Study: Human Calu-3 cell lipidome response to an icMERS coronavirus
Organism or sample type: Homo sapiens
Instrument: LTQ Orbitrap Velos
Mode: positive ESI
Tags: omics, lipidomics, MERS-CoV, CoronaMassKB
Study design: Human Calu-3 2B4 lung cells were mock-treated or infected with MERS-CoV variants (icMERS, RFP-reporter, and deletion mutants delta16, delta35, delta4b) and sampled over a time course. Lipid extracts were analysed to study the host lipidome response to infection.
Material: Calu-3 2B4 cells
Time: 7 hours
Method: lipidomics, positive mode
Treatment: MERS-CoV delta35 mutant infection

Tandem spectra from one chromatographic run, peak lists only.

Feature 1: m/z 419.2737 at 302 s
VS (over 50%): 275.1291 / 320.2957 / 361.2260 / 401.2989. S (15 to 50%): 127.0219 / 232.2262 / 292.2267 / 293.1939 / 309.2152 / 325.3101 / 334.3227 / 343.1897 / 345.2796 / 359.0820 / 362.1465 / 363.3258 / 373.2648 / 374.3104 / 375.2527 / 385.2316 / 387.3169 / 402.3198. M (4 to 15%): 85.0909 / 123.0293 / 166.9762 / 171.0973 / 182.0706 / 195.1218 / 251.1438 / 269.1716 / 287.1899 / 289.1531 / 297.7939 / 319.2421 / 378.2118 / 383.2444.

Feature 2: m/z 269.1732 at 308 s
VS (over 50%): 269.1694. S (15 to 50%): 123.1165 / 163.1479 / 165.1634 / 209.1533 / 251.1633. M (4 to 15%): 95.0850 / 105.0331 / 109.1008 / 121.1006 / 123.0801 / 125.0595 / 128.9530 / 135.1164 / 138.1274 / 139.0751 / 151.1479 / 153.0909 / 167.0698 / 180.1007 / 181.1582 / 187.1480 / 191.1427 / 195.0991 / 196.1691 / 205.1585 / 207.1376 / 223.1689 / 233.1527. W (up to 4%): 107.0850 / 137.0960 / 140.1425 / 197.1161 / 251.1252 / 251.1987 / 252.1945.

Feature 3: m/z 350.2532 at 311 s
VS (over 50%): 292.2032 / 332.3198. S (15 to 50%): 220.2345 / 224.1422 / 266.2091 / 287.0992 / 333.3365. M (4 to 15%): 123.0286 / 152.1965 / 180.1176 / 185.1926 / 186.9559 / 194.1959 / 199.1450 / 247.3100 / 250.1713 / 263.9493 / 265.1175 / 269.0916 / 293.2805 / 304.2625 / 306.3608 / 308.2816 / 314.3802 / 315.2733 / 322.3224 / 336.0172.

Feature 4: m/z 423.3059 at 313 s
VS (over 50%): 347.2075 / 365.3341. S (15 to 50%): 378.2491 / 405.2410. M (4 to 15%): 123.0891 / 137.0476 / 138.9158 / 193.0924 / 213.1627 / 215.0641 / 253.1388 / 258.2609 / 291.2484 / 293.1789 / 294.1099 / 295.1499 / 302.2029 / 329.1883 / 335.2726 / 349.2113 / 363.1791 / 406.2819 / 414.4678 / 423.3040.

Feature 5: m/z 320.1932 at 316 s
VS (over 50%): 303.2129. S (15 to 50%): 185.0977 / 227.0645 / 237.1609 / 245.0896 / 285.1137 / 302.2583. M (4 to 15%): 97.0769 / 99.0680 / 101.0387 / 113.0587 / 123.1162 / 125.1049 / 127.0416 / 157.0269 / 167.1276 / 235.1049 / 246.0923 / 263.1520 / 264.1603 / 267.2441.

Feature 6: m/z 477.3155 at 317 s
VS (over 50%): 365.3199 / 378.2404 / 383.2609 / 401.3513 / 419.2626 / 459.2827 / 460.2958. S (15 to 50%): 179.0715 / 213.1628 / 251.0840 / 349.2923 / 367.2912 / 417.2528 / 434.3534 / 441.3114 / 468.8335. M (4 to 15%): 139.1496 / 174.9810 / 181.1317 / 207.1300 / 209.1520 / 229.1394 / 265.1602 / 267.2054 / 271.2296 / 273.3299 / 291.2586 / 309.2145 / 325.3027 / 327.2552 / 338.2617 / 371.3132 / 389.2014 / 403.2318 / 433.2288 / 466.2804.

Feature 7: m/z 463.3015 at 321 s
VS (over 50%): 171.1466 / 369.2394 / 405.3938 / 445.3164 / 446.2006. S (15 to 50%): 157.0285 / 172.1026 / 197.1606 / 253.2491 / 255.1810 / 292.2399 / 343.2620 / 364.1903 / 387.4026 / 403.2474 / 418.7676 / 421.2338 / 427.3414 / 431.3051 / 444.5133 / 453.9522 / 454.9030. M (4 to 15%): 113.0924 / 173.1405 / 215.1666 / 231.2601 / 239.1368 / 269.2082 / 273.2510 / 304.6886 / 331.2646 / 335.1305 / 357.1294 / 378.1483 / 389.2156 / 428.3380.

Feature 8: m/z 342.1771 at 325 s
VS (over 50%): 324.2324 / 325.1862. S (15 to 50%): 91.0562 / 297.1855 / 310.2228. M (4 to 15%): 92.0722 / 126.9702 / 139.0273 / 140.1865 / 143.1720 / 155.0226 / 159.8150 / 163.1316 / 195.1312 / 213.1699 / 220.1275 / 226.1324 / 233.2718 / 236.0522 / 249.1234 / 250.2553 / 253.2061 / 258.1982 / 270.1271 / 278.2892 / 279.2386 / 282.2009 / 284.2097 / 288.2940 / 290.2682 / 295.0316 / 298.1830 / 300.2634 / 306.2537 / 307.2235 / 311.1255.

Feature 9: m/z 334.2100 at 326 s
VS (over 50%): 316.1794. S (15 to 50%): 251.0744. M (4 to 15%): 250.1714 / 260.0751 / 292.1771 / 293.1945 / 317.2477.

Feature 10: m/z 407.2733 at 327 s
VS (over 50%): 304.1655 / 305.1676 / 323.1790. S (15 to 50%): 116.1062 / 123.0798 / 128.9532 / 220.1075 / 221.1142 / 322.1752 / 349.1975 / 389.2293. M (4 to 15%): 91.0592 / 95.0845 / 102.9673 / 159.9681 / 173.0784 / 179.9288 / 304.2014 / 319.1863 / 344.1989.

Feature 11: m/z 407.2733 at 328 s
VS (over 50%): 305.1708 / 389.2638. S (15 to 50%): 304.1728 / 349.1478. M (4 to 15%): 235.1061 / 251.1281 / 292.2286 / 307.2073 / 320.1521 / 323.1280 / 331.3061 / 333.1447 / 334.2646 / 347.2427 / 351.1328 / 361.2364 / 362.2234 / 365.1897 / 371.1501 / 372.2696 / 375.2483 / 390.3167.

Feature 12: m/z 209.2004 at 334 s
VS (over 50%): 191.0364. S (15 to 50%): 122.9975 / 148.9944. M (4 to 15%): 113.0631 / 135.0605 / 150.9983 / 153.0437 / 163.1423 / 165.1696 / 167.0187 / 173.0639 / 181.0565.

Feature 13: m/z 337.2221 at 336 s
VS (over 50%): 292.1816. M (4 to 15%): 277.2168 / 279.1369 / 319.2211 / 320.2260.

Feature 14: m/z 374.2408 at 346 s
VS (over 50%): 291.1609 / 319.1421. S (15 to 50%): 290.1867 / 292.1690 / 311.3105 / 329.1230 / 356.3023 / 357.2847. M (4 to 15%): 100.1168 / 251.2000 / 258.2068 / 263.0832 / 289.3596 / 293.2458 / 300.2139 / 314.2312 / 318.2420 / 339.3350 / 346.4155 / 355.3783.

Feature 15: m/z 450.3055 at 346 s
VS (over 50%): 292.2013. S (15 to 50%): 392.2720. M (4 to 15%): 95.0829 / 129.8797 / 135.0811 / 209.1176 / 293.9902 / 307.2144 / 308.2157 / 411.8030.

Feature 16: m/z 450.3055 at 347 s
VS (over 50%): 392.2749. S (15 to 50%): 292.0962 / 394.1270 / 432.3387 / 433.3185. M (4 to 15%): 123.0050 / 215.1166 / 265.1367 / 311.1143 / 329.1372 / 374.3065 / 377.3738 / 387.1755 / 390.2776 / 391.3800 / 393.2428 / 415.3017 / 416.0960 / 441.5217.

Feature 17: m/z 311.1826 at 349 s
VS (over 50%): 293.1590. S (15 to 50%): 251.1497 / 253.1274 / 294.1960. M (4 to 15%): 123.0006 / 153.1251 / 167.1019 / 179.0875 / 181.1489 / 193.0289 / 195.0589 / 223.0562 / 237.2225 / 255.1634 / 265.2071 / 275.1748 / 276.3387 / 279.2357.

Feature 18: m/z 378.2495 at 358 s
VS (over 50%): 360.2276. S (15 to 50%): 292.2013. M (4 to 15%): 332.2330.

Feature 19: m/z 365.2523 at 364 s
VS (over 50%): 320.1964. S (15 to 50%): 347.2513. M (4 to 15%): 346.2486.

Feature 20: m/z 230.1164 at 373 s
VS (over 50%): 195.2284 / 212.1741 / 213.1537. S (15 to 50%): 177.2011 / 198.1952 / 202.2092. M (4 to 15%): 83.9238 / 107.0724 / 137.0302 / 160.0614 / 172.1262 / 175.0860 / 187.1584 / 188.0959 / 194.1792 / 226.0561.

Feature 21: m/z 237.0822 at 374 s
VS (over 50%): 219.0858. S (15 to 50%): 115.0111 / 194.9725. M (4 to 15%): 179.0516.

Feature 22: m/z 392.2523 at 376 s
VS (over 50%): 292.2011. S (15 to 50%): 307.2118 / 308.2152. M (4 to 15%): 289.2016 / 290.2047 / 373.2594 / 374.2639.

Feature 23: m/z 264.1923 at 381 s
VS (over 50%): 246.2032 / 247.1987. S (15 to 50%): 149.0846 / 229.2746 / 232.1602 / 236.1764 / 245.1082. M (4 to 15%): 141.8368 / 150.1138 / 165.2130 / 166.1730 / 178.2207 / 180.2309 / 190.1167 / 203.1393 / 206.2173 / 207.2042 / 208.2524 / 217.2291 / 218.2573 / 219.2442 / 235.1381.

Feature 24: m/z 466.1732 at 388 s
VS (over 50%): 393.0858. S (15 to 50%): 337.0238. M (4 to 15%): 107.9662 / 292.2055 / 381.1668 / 449.1492.

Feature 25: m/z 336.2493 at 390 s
VS (over 50%): 318.2206. S (15 to 50%): 252.1294. M (4 to 15%): 82.9857 / 159.0988 / 162.9863 / 227.0940 / 235.1469 / 277.2548 / 278.2631 / 300.1497 / 308.2688 / 319.2122.

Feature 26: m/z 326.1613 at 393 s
VS (over 50%): 308.2263 / 309.1908. S (15 to 50%): 219.0251 / 243.1487 / 290.2518 / 307.2345. M (4 to 15%): 156.0964 / 168.0990 / 172.2138 / 188.1805 / 194.1211 / 208.1828 / 222.1701 / 225.2243 / 237.2415 / 239.1542 / 244.1057 / 280.1623 / 281.2368 / 284.1979 / 291.2653 / 293.2211 / 294.1364 / 298.2454 / 311.2144.

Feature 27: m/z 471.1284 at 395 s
VS (over 50%): 385.1537. S (15 to 50%): 195.0091 / 411.4098 / 453.3193. M (4 to 15%): 193.1038 / 217.1218 / 223.1249 / 225.2762 / 237.1461 / 253.1584 / 255.1375 / 281.1512 / 337.3031 / 339.3111 / 341.2570 / 353.4138 / 355.2491 / 369.3836 / 372.2265 / 386.2386 / 397.2754 / 403.0496 / 410.4294 / 412.4101 / 413.3437 / 415.3535 / 425.3450 / 426.5043 / 427.1990 / 435.3250 / 452.4810 / 454.4531.

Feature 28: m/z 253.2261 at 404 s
VS (over 50%): 235.1327. S (15 to 50%): 217.1057. M (4 to 15%): 123.1104 / 175.1200 / 193.0347 / 195.0613 / 197.1292 / 207.1431 / 211.0950 / 225.1678 / 236.0956.

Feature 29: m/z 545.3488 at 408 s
VS (over 50%): 353.2412 / 369.2590 / 429.3139 / 471.4122 / 527.3408. S (15 to 50%): 197.1040 / 239.0823 / 255.1392 / 281.2138 / 295.1684 / 311.2109 / 411.3759 / 413.2715 / 457.3224 / 469.4984 / 485.3397 / 487.3273 / 517.5834 / 528.4181. M (4 to 15%): 137.0850 / 173.0352 / 195.0918 / 223.2332 / 237.0690 / 269.3064 / 297.2227 / 313.1457 / 345.2519 / 355.2923 / 371.2747 / 425.3145 / 427.3707 / 460.1913 / 489.0943 / 501.4612 / 513.4585.

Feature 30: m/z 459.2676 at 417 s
VS (over 50%): 403.2673. S (15 to 50%): 309.3030 / 360.2959 / 373.2267 / 401.2106 / 441.3127. M (4 to 15%): 182.1636 / 195.1415 / 255.1011 / 265.1790 / 305.2305 / 308.6789 / 310.2566 / 327.2795 / 337.3417 / 343.1960 / 348.9275 / 355.2932 / 356.3749 / 371.2443 / 374.3096 / 377.3039 / 383.2782 / 385.3559 / 399.2875 / 414.3042 / 415.3365 / 423.2298 / 424.3217 / 427.3071 / 432.8871 / 442.2675 / 450.8147.

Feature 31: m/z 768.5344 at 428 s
VS (over 50%): 393.3596 / 670.5777. S (15 to 50%): 376.3520 / 465.3795 / 485.4009 / 683.3521 / 684.1915 / 750.5027 / 751.5337. M (4 to 15%): 333.3828 / 392.3381 / 398.4171 / 467.5564 / 487.4356 / 545.3161 / 562.4741 / 568.2635 / 589.1145 / 607.2603 / 617.9590 / 627.6542 / 637.0564 / 649.2846 / 653.4995 / 656.2074 / 658.6974 / 668.5747 / 706.5819 / 708.8536 / 724.0582 / 726.3771 / 730.2412 / 732.5218 / 733.3653 / 734.0812 / 746.5767.

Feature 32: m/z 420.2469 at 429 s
VS (over 50%): 403.2189. S (15 to 50%): 402.2807. M (4 to 15%): 291.0611.

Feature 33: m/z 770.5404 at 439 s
VS (over 50%): 394.3554 / 686.3953. S (15 to 50%): 388.1055 / 395.1898 / 398.4818 / 457.2363 / 466.4009 / 481.4758 / 485.2905 / 486.5068 / 487.4379 / 505.6030 / 585.7100 / 671.4561 / 685.4651 / 710.0567 / 712.4679 / 735.6635 / 752.9081 / 753.6889. M (4 to 15%): 184.0663 / 339.4062 / 382.2924 / 393.1531 / 451.5237 / 459.3375 / 467.4103 / 477.1661 / 509.3824 / 510.4187 / 563.5391 / 583.1058 / 711.4576 / 717.3591 / 752.1066 / 754.4046.

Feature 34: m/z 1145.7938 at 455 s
VS (over 50%): 1006.8582 / 1059.3658 / 1060.3553 / 1102.4084. S (15 to 50%): 541.9476 / 545.1843 / 641.5750 / 699.4167 / 766.3235 / 769.4189 / 830.6658 / 990.6785 / 1005.9622 / 1026.5347 / 1061.5127 / 1071.4907 / 1103.1912 / 1108.0287 / 1117.1953. M (4 to 15%): 457.9252 / 461.7719 / 702.4575 / 776.6248 / 828.7880 / 858.7276 / 880.4479 / 1063.1847 / 1088.1481 / 1101.5647 / 1127.4528.

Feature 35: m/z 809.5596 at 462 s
VS (over 50%): 434.2424. S (15 to 50%): 207.9562 / 433.3967 / 603.6576 / 624.9576 / 625.5961 / 712.7225 / 723.6476 / 747.4680 / 772.9479 / 791.9952. M (4 to 15%): 304.0256 / 376.3135 / 401.4538 / 432.2723 / 466.1740 / 473.4223 / 496.2916 / 498.2501 / 520.3573 / 521.2048 / 526.2981 / 627.1991 / 648.4483 / 653.8633 / 709.0494 / 729.5490 / 731.1210 / 732.0334 / 733.4599 / 735.3118 / 764.9731 / 766.2171 / 779.6894 / 791.1613 / 801.6158.

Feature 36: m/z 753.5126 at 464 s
VS (over 50%): 376.2585 / 377.2616 / 378.2649.

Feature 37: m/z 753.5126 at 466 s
VS (over 50%): 376.3191 / 377.3218 / 378.3106.

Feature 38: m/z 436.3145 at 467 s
VS (over 50%): 377.2819 / 419.2645. S (15 to 50%): 376.3388 / 378.2549 / 418.3392. M (4 to 15%): 209.1488 / 307.1632 / 351.1398 / 379.3752 / 390.3217 / 392.1308 / 404.3530.

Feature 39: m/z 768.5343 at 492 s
VS (over 50%): 376.3917 / 393.2623 / 751.6844. S (15 to 50%): 750.4775. M (4 to 15%): 485.8375 / 627.7783 / 706.5223 / 724.1975 / 737.4603 / 748.4007.

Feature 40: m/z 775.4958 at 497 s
VS (over 50%): 398.3283 / 399.2957 / 400.2835.
